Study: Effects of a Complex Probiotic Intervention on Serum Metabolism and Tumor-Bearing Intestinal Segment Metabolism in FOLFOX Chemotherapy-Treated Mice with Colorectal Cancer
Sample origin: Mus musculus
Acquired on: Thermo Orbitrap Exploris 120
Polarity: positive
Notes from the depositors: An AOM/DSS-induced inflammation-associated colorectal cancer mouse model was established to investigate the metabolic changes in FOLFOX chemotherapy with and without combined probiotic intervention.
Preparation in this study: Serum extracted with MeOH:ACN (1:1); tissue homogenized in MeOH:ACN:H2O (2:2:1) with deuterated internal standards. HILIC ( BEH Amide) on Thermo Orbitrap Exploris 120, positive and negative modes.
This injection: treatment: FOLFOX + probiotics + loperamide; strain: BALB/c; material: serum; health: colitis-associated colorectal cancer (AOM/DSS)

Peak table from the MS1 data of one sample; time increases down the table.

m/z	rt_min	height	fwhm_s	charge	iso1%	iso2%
210.050	2.59	4.1e5	3	-	-	-
149.060	2.59	3.5e5	3	-	-	-
131.049	2.59	3.2e5	3	-	-	-
391.094	2.59	2.5e5	2	-	-	-
245.059	2.59	2.3e5	6	-	-	-
248.077	2.59	2.1e5	3	-	-	-
282.027	2.59	2.1e5	3	-	-	-
233.152	2.59	2.0e5	3	-	-	-
173.081	2.59	1.6e5	3	-	-	-
167.083	2.59	1.5e5	3	-	-	-
286.036	2.59	1.4e5	3	-	-	-
147.117	2.59	9.7e4	11	-	-	-
213.064	2.59	9.3e4	3	-	-	-
284.022	2.59	8.5e4	4	-	-	-
387.085	2.59	7.5e4	3	-	-	-
261.217	2.60	1.8e6	3	-	-	-
644.495	2.60	7.2e4	6	-	-	-
270.202	2.61	2.7e6	3	1	9	-
335.254	2.61	3.6e5	3	-	-	-
333.171	2.61	1.0e5	5	-	-	-
265.035	2.61	1.0e5	3	-	-	-
686.201	2.61	9.0e4	12	1	62	-
207.207	2.62	1.9e6	3	1	12	-
170.060	2.62	4.9e5	3	-	-	-
146.060	2.62	4.4e5	3	-	-	-
335.128	2.62	3.1e5	4	-	-	-
249.061	2.62	2.6e5	3	-	-	-
374.139	2.62	1.9e5	3	-	-	-
408.123	2.62	1.4e5	3	-	-	-
358.036	2.62	1.1e5	3	-	-	-
303.065	2.62	1.0e5	5	-	-	-
702.536	2.62	7.2e4	12	-	-	-
89.115	2.63	3.3e6	5	1	5	-
235.201	2.63	6.9e5	3	1	10	-
198.974	2.63	6.7e5	3	-	-	-
214.948	2.63	2.0e5	3	-	-	-
345.188	2.63	1.5e5	4	-	-	-
232.103	2.63	1.2e5	3	-	-	-
133.105	2.64	2.0e6	3	-	-	-
155.010	2.64	5.1e5	4	-	-	-
257.081	2.64	6.9e4	3	-	-	-
104.103	2.65	2.0e6	7	-	-	-
1056.297	2.65	1.1e5	4	-	-	-
249.181	2.65	1.1e5	3	-	-	-
247.201	2.66	3.3e6	3	1	14	-
127.143	2.66	3.2e6	3	1	4	-
261.181	2.66	2.0e6	3	1	9	-
220.118	2.66	1.9e6	3	1	8	-
230.242	2.66	1.1e6	3	1	10	-
216.054	2.66	1.1e6	3	-	-	-
244.221	2.66	9.6e5	3	-	-	-
619.287	2.66	7.0e5	2	1	38	-
352.244	2.66	6.8e5	2	-	-	-
222.183	2.66	5.8e5	3	-	-	-
209.092	2.66	5.1e5	4	-	-	-
200.077	2.66	3.2e5	3	-	-	-
236.162	2.66	2.5e5	3	-	-	-
202.107	2.66	1.8e5	4	-	-	-
242.099	2.66	1.6e5	3	-	-	-
192.065	2.66	1.2e5	5	-	-	-
184.097	2.66	9.6e4	3	-	-	-
265.193	2.66	9.3e4	2	-	-	-
227.162	2.66	8.2e4	11	-	-	-
273.121	2.67	3.4e6	3	1	11	6
104.113	2.67	1.0e6	7	-	-	-
130.086	2.67	1.0e6	5	-	-	-
283.163	2.67	5.3e5	3	-	-	-
266.203	2.67	4.9e5	3	-	-	-
338.150	2.67	4.1e5	3	1	23	-
202.155	2.67	1.6e5	4	-	-	-
182.058	2.67	1.2e5	3	-	-	-
476.277	2.67	1.1e5	7	-	-	-
234.127	2.67	9.2e4	3	-	-	-
149.125	2.67	8.0e4	3	-	-	-
165.099	2.67	7.6e4	3	-	-	-
148.114	2.69	3.7e5	12	-	-	-
452.277	2.69	1.8e5	9	1	24	-
457.233	2.69	9.7e4	8	-	-	-
417.240	2.70	3.6e5	8	1	25	-
365.207	2.70	2.6e5	3	-	-	-
292.198	2.70	2.3e5	3	-	-	-
435.250	2.70	2.3e5	10	1	27	-
459.250	2.70	1.5e5	10	-	-	-
456.332	2.71	3.0e6	3	1	29	-
393.239	2.71	8.7e4	7	-	-	-
273.135	2.71	7.2e4	3	-	-	-
178.086	2.72	1.0e6	3	-	-	-
202.119	2.72	7.7e5	7	1	10	-
133.099	2.72	2.0e5	3	-	-	-
176.066	2.72	1.5e5	3	-	-	-
229.037	2.72	1.3e5	6	-	-	-
566.345	2.72	1.2e5	9	-	-	-
205.061	2.72	9.9e4	4	-	-	-
279.134	2.72	9.6e4	3	-	-	-
158.081	2.72	9.0e4	3	-	-	-
255.119	2.72	8.7e4	10	-	-	-
182.075	2.72	8.2e4	6	-	-	-
349.165	2.72	8.2e4	5	-	-	-
104.992	2.72	7.9e4	6	-	-	-
107.967	2.72	6.8e4	4	-	-	-
72.081	2.73	1.2e6	5	1	4	-
181.028	2.73	1.0e6	17	-	-	-
230.070	2.73	5.6e5	4	1	7	-
342.170	2.73	3.9e5	3	-	-	-
223.084	2.73	3.3e5	6	-	-	-
248.043	2.73	2.5e5	4	-	-	-
214.092	2.73	2.4e5	5	-	-	-
301.143	2.73	2.2e5	4	-	-	-
116.107	2.73	1.7e5	4	-	-	-
158.972	2.73	1.6e5	21	-	-	-
252.102	2.73	1.6e5	4	-	-	-
252.052	2.73	1.5e5	5	-	-	-
271.096	2.73	1.5e5	5	-	-	-
199.101	2.73	1.4e5	8	-	-	-
345.187	2.73	1.4e5	3	-	-	-
288.180	2.73	1.4e5	3	-	-	-
80.049	2.73	1.3e5	3	-	-	-
229.086	2.73	1.0e5	3	-	-	-
87.094	2.73	9.9e4	3	-	-	-
85.076	2.73	9.8e4	20	-	-	-
312.155	2.73	9.6e4	3	-	-	-
236.074	2.73	8.8e4	4	-	-	-
250.038	2.73	8.4e4	4	-	-	-
319.153	2.73	8.0e4	8	-	-	-
131.081	2.73	7.8e4	4	-	-	-
152.071	2.74	1.2e6	3	1	8	-
158.012	2.74	6.0e5	24	-	-	-
394.114	2.74	4.2e5	3	-	-	-
260.053	2.74	1.5e5	5	-	-	-
228.196	2.74	7.3e4	6	-	-	-
223.107	2.74	7.0e4	3	-	-	-
140.002	2.76	2.4e6	15	1	4	-
165.051	2.76	8.1e5	23	1	12	-
74.096	2.76	7.2e5	22	-	-	-
176.139	2.76	7.1e5	8	1	8	-
108.056	2.76	4.6e5	13	-	-	-
98.975	2.76	4.6e5	15	-	-	-
268.129	2.76	3.9e5	3	-	-	-
199.001	2.76	3.7e5	22	-	-	-
411.050	2.76	3.6e5	3	-	-	-
142.035	2.76	3.4e5	14	-	-	-
427.024	2.76	3.2e5	3	-	-	-
274.274	2.76	2.6e5	19	-	-	-
533.151	2.76	2.5e5	3	-	-	-
199.999	2.76	2.3e5	17	-	-	-
150.112	2.76	2.2e5	3	-	-	-
124.024	2.76	2.2e5	14	-	-	-
169.076	2.76	1.6e5	18	-	-	-
180.978	2.76	1.3e5	8	-	-	-
243.984	2.76	1.3e5	3	-	-	-
116.986	2.76	1.2e5	9	-	-	-
157.975	2.76	9.5e4	12	-	-	-
234.134	2.76	7.2e4	5	-	-	-
228.010	2.76	7.1e4	3	-	-	-
276.180	2.77	3.1e6	3	1	13	-
117.048	2.77	8.6e5	8	-	-	-
231.134	2.77	8.4e5	3	-	-	-
177.135	2.77	8.2e5	3	-	-	-
113.071	2.77	3.5e5	10	-	-	-
261.144	2.77	2.7e5	3	-	-	-
244.177	2.77	2.3e5	8	-	-	-
365.047	2.77	2.2e5	3	-	-	-
213.063	2.77	1.9e5	6	-	-	-
146.081	2.77	1.8e5	4	-	-	-
206.150	2.77	1.7e5	5	-	-	-
192.113	2.77	1.7e5	5	-	-	-
281.054	2.77	1.5e5	3	-	-	-
200.997	2.77	1.3e5	22	-	-	-
97.040	2.77	1.3e5	16	-	-	-
260.176	2.77	1.1e5	2	-	-	-
166.097	2.77	7.9e4	5	-	-	-
170.129	2.77	7.9e4	10	-	-	-
350.112	2.77	7.6e4	8	-	-	-
111.055	2.78	3.0e6	15	1	6	-
253.116	2.78	2.5e6	3	-	-	-
191.081	2.78	1.9e6	6	1	10	-
220.108	2.78	1.7e6	9	1	13	-
196.023	2.78	1.4e6	5	-	-	-
233.063	2.78	9.5e5	4	-	-	-
269.090	2.78	9.3e5	3	-	-	-
191.105	2.78	8.6e5	5	1	11	-
161.071	2.78	8.4e5	4	-	-	-
221.042	2.78	8.0e5	3	-	-	-
89.071	2.78	7.8e5	11	-	-	-
302.160	2.78	6.4e5	3	-	-	-
70.065	2.78	6.2e5	16	-	-	-
203.081	2.78	4.8e5	11	1	14	-
83.060	2.78	4.2e5	20	-	-	-
297.144	2.78	3.8e5	3	-	-	-
260.074	2.78	3.7e5	6	1	18	37
174.079	2.78	3.5e5	5	-	-	-
176.071	2.78	2.8e5	10	-	-	-
165.066	2.78	2.7e5	16	-	-	-
86.060	2.78	2.7e5	3	-	-	-
98.071	2.78	2.3e5	18	-	-	-
349.073	2.78	2.3e5	3	-	-	-
175.086	2.78	2.2e5	11	-	-	-
332.134	2.78	2.1e5	7	-	-	-
110.071	2.78	2.1e5	16	-	-	-
97.076	2.78	2.0e5	19	-	-	-
